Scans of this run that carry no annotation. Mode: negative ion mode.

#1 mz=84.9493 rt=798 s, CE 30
57.9917 [1%], 67.9204 [2%], 68.9545 [4%], 84.9493 [100%]

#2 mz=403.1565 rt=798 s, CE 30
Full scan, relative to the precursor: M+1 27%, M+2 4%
99.9239 [100%], 100.9238 [8%], 100.9314 [11%], 115.9188 [60%], 116.9266 [67%], 117.9264 [5%], 127.9548 [3%], 142.9417 [3%], 253.0144 [4%], 292.0378 [3%], 385.1462 [5%], 399.1269 [5%], 403.1543 [68%]

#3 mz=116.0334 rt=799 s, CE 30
73.0277 [6%], 99.9239 [100%], 100.9238 [7%]

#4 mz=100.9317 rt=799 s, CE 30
54.0783 [1%], 57.0326 [1%], 58.0279 [1%], 58.9238 [1%], 74.0227 [1%], 74.0588 [1%], 100.9317 [100%]

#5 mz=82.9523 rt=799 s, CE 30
66.9574 [4%], 82.9523 [100%]

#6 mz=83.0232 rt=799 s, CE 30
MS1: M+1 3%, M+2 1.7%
66.9574 [9%], 83.0232 [100%]

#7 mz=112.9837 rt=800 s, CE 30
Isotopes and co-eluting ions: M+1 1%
68.9939 [100%], 85.0275 [7%], 97.9295 [55%], 112.9837 [10%]

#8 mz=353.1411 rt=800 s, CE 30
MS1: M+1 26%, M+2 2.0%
59.0119 [3%], 99.9239 [37%], 100.9243 [2%], 100.9319 [4%], 115.9189 [21%], 116.9266 [70%], 117.9270 [5%], 309.1530 [4%], 341.1421 [5%], 353.1425 [100%]

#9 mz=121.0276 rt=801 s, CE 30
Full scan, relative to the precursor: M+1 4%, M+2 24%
65.0127 [1%], 65.9966 [1%], 66.0332 [1%], 67.0284 [1%], 79.0282 [1%], 92.0237 [1%], 93.0325 [1%], 94.0279 [16%], 121.0276 [100%]

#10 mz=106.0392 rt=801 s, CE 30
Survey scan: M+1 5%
64.0175 [11%], 65.0128 [17%], 69.3966 [2%], 106.0392 [100%]

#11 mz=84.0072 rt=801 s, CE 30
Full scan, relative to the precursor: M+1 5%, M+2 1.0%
52.9596 [5%], 56.0211 [5%], 57.9916 [35%], 68.9545 [100%], 70.0494 [6%]

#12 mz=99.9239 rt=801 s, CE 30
57.0330 [1%], 68.0031 [4%], 99.9239 [100%]

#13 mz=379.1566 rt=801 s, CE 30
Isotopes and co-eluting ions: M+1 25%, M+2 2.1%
84.9368 [3%], 99.9239 [58%], 100.9241 [4%], 100.9318 [7%], 115.9188 [28%], 116.9266 [77%], 117.9269 [6%], 317.1553 [3%], 335.1665 [3%], 367.1566 [2%], 375.1248 [4%], 379.1567 [100%]

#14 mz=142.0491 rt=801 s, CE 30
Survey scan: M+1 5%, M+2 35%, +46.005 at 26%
56.0590 [5%], 65.0126 [7%], 71.0481 [6%], 78.9171 [8%], 82.0330 [5%], 90.0075 [5%], 98.9372 [9%], 99.0427 [6%], 99.9236 [12%], 113.9243 [99%], 114.0542 [8%], 115.0282 [23%], 116.0235 [50%], 142.0490 [100%]

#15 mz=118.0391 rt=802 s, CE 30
59.0120 [11%], 64.0175 [20%], 65.0128 [13%], 73.0273 [6%], 74.0308 [6%], 77.0125 [9%], 91.0281 [9%], 92.0234 [6%], 99.9240 [16%], 100.9240 [73%], 101.9223 [100%], 101.9281 [18%], 118.0388 [47%]

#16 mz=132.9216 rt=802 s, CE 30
100.9317 [6%], 107.0344 [6%], 115.9188 [100%], 116.9190 [14%], 132.9215 [10%]

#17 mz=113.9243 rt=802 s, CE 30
59.0119 [1%], 72.0071 [1%], 97.9294 [20%], 113.9243 [100%]

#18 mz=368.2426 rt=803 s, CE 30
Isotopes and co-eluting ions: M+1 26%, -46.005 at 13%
99.9240 [9%], 113.0952 [11%], 125.0954 [12%], 168.9872 [21%], 171.1009 [49%], 178.1225 [4%], 181.1214 [8%], 182.1171 [24%], 183.1358 [4%], 185.1166 [4%], 211.1322 [65%], 212.1360 [9%], 222.1484 [12%], 225.1478 [4%], 228.1231 [5%], 247.2053 [11%], 277.2167 [8%], 291.1956 [25%], 293.2117 [36%], 294.2132 [8%], 295.2265 [99%], 296.2303 [13%], 304.2271 [8%], 309.2055 [32%], 321.2425 [14%], 332.2207 [3%], 368.2380 [100%]

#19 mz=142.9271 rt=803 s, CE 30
58.0279 [8%], 65.0125 [9%], 71.0332 [7%], 78.9174 [7%], 98.9373 [30%], 99.0434 [11%], 99.8911 [7%], 100.0384 [6%], 100.0747 [36%], 104.1334 [6%], 113.9243 [100%], 116.0236 [30%], 126.0543 [7%]

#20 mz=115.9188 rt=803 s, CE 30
73.0275 [1%], 99.9239 [19%], 100.9240 [2%], 115.9188 [100%]

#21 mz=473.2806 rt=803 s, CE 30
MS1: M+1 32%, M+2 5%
205.1587 [1%], 473.2808 [100%]

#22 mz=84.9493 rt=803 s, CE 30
57.9918 [1%], 68.9545 [4%], 84.9493 [100%]

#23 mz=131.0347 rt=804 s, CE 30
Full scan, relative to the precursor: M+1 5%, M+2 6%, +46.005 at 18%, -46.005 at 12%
65.0127 [30%], 66.0159 [1%], 67.0284 [6%], 69.0328 [1%], 77.0125 [4%], 81.0439 [1%], 85.0276 [1%], 85.0640 [1%], 87.0433 [16%], 89.0127 [25%], 90.0078 [7%], 91.0283 [12%], 104.0234 [3%], 105.0437 [4%], 113.0225 [3%], 113.9244 [27%], 131.0344 [100%]

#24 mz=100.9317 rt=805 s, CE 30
57.0328 [2%], 100.9316 [100%]

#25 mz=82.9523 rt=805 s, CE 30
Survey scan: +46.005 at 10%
66.9574 [4%], 82.9523 [100%]

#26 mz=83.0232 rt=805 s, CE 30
66.9575 [11%], 83.0232 [100%]

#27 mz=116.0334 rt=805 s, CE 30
73.0275 [5%], 99.9239 [100%], 100.9241 [9%]

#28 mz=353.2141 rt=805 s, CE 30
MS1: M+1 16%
96.9582 [1%], 115.9188 [1%], 197.0272 [1%], 296.2303 [1%], 353.2144 [100%]

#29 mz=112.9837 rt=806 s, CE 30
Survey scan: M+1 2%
68.9940 [100%], 69.0326 [4%], 85.0277 [5%], 97.9295 [50%], 112.9839 [4%]

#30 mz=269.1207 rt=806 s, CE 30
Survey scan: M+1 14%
62.9624 [19%], 197.0260 [3%], 198.0342 [3%], 230.0232 [1%], 269.1205 [100%]

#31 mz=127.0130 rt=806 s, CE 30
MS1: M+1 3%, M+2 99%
82.0278 [23%], 83.0482 [7%], 84.0436 [9%], 85.0277 [5%], 99.0068 [6%], 99.9238 [9%], 127.0130 [100%]

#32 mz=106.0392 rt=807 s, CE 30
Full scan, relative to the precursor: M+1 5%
64.0175 [13%], 65.0127 [18%], 69.3979 [1%], 106.0392 [100%]

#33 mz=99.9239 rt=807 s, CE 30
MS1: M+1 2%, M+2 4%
99.9239 [100%], 100.0022 [3%]

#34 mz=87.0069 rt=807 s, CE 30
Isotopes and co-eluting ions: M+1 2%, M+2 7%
51.7729 [2%], 59.0120 [5%], 70.6169 [2%], 71.4386 [2%], 80.6648 [2%], 87.0069 [100%]

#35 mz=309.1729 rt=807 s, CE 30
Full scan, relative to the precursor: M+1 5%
79.9555 [1%], 90.9839 [1%], 96.9582 [18%], 247.2051 [1%], 291.1950 [3%], 309.1749 [100%]

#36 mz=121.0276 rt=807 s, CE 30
65.0126 [1%], 65.9969 [3%], 66.0330 [1%], 67.0282 [1%], 79.0283 [2%], 80.0488 [1%], 94.0279 [15%], 95.0232 [1%], 108.0197 [1%], 121.0276 [100%]

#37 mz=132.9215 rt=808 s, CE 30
65.0128 [4%], 100.9318 [6%], 107.0345 [6%], 115.9188 [100%], 116.9189 [13%], 132.9215 [9%]

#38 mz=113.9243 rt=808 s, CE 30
59.0119 [1%], 97.9294 [19%], 113.9244 [100%]

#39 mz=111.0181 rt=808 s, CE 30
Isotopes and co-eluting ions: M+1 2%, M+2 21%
59.0120 [15%], 67.0172 [2%], 68.0122 [3%], 70.0281 [1%], 70.8830 [1%], 88.9915 [1%], 111.0181 [100%]

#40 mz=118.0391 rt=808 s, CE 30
59.0119 [7%], 64.0174 [9%], 65.0127 [5%], 91.0281 [5%], 99.9236 [10%], 100.9240 [100%], 101.9222 [61%], 101.9281 [9%], 118.0391 [24%]

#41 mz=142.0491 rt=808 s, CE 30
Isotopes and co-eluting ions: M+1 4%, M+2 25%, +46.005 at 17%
71.0308 [5%], 78.9167 [8%], 98.9374 [6%], 99.0431 [10%], 99.9237 [7%], 113.9244 [37%], 115.8535 [5%], 142.0490 [100%]

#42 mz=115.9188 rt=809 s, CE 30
70.0698 [2%], 73.0277 [12%], 83.0055 [2%], 99.9240 [47%], 115.9189 [100%]

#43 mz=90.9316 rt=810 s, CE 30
65.0127 [1%], 90.9317 [100%]

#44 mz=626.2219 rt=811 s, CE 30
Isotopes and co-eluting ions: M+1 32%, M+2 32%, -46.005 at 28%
78.9572 [100%], 138.9081 [7%], 140.0098 [19%], 152.9940 [17%], 154.9030 [12%], 164.8876 [15%], 168.8828 [10%], 195.9296 [6%], 196.0362 [9%], 213.9404 [9%], 214.0471 [64%], 225.9410 [13%], 226.9250 [29%], 239.9565 [20%], 244.9355 [10%], 251.9562 [6%], 267.9513 [11%], 269.9670 [48%], 271.9825 [27%], 281.2464 [8%], 302.9649 [7%], 478.1863 [8%], 491.1678 [13%], 508.2329 [15%], 534.2113 [35%], 535.2134 [5%], 580.2173 [42%], 581.2206 [7%]

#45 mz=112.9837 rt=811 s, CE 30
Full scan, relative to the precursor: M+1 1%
68.9940 [100%], 112.9836 [7%]

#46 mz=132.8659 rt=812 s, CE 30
92.0234 [1%], 107.0343 [3%], 115.9189 [1%], 132.8660 [100%]

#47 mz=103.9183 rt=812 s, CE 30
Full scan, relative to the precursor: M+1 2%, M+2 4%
72.9913 [3%], 75.0068 [3%], 87.9234 [7%], 103.9184 [100%]

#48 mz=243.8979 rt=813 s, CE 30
61.9866 [100%], 103.9184 [3%], 197.9048 [44%], 215.9188 [4%], 243.8980 [43%]

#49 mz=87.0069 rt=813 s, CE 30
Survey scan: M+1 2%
51.3266 [2%], 53.9277 [2%], 59.0120 [4%], 62.2873 [2%], 69.2790 [10%], 87.0069 [100%]

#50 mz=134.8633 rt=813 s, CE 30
89.9239 [1%], 92.0236 [4%], 134.8635 [100%]

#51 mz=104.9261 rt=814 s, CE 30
59.0120 [4%], 64.0174 [5%], 65.0127 [8%], 72.9913 [10%], 75.0070 [9%], 87.9235 [34%], 89.9237 [4%], 104.9261 [100%]

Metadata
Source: Homo sapiens
This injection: treatment: nicotinamide 10 mM for 6 h, then pyruvate deprivation; time: 72 h pyruvate deprivation; strain: RKO; material: colorectal cancer cells; method: negative mode, HSS T3 reversed phase; genotype: wild type (negative control shRNA)
Study: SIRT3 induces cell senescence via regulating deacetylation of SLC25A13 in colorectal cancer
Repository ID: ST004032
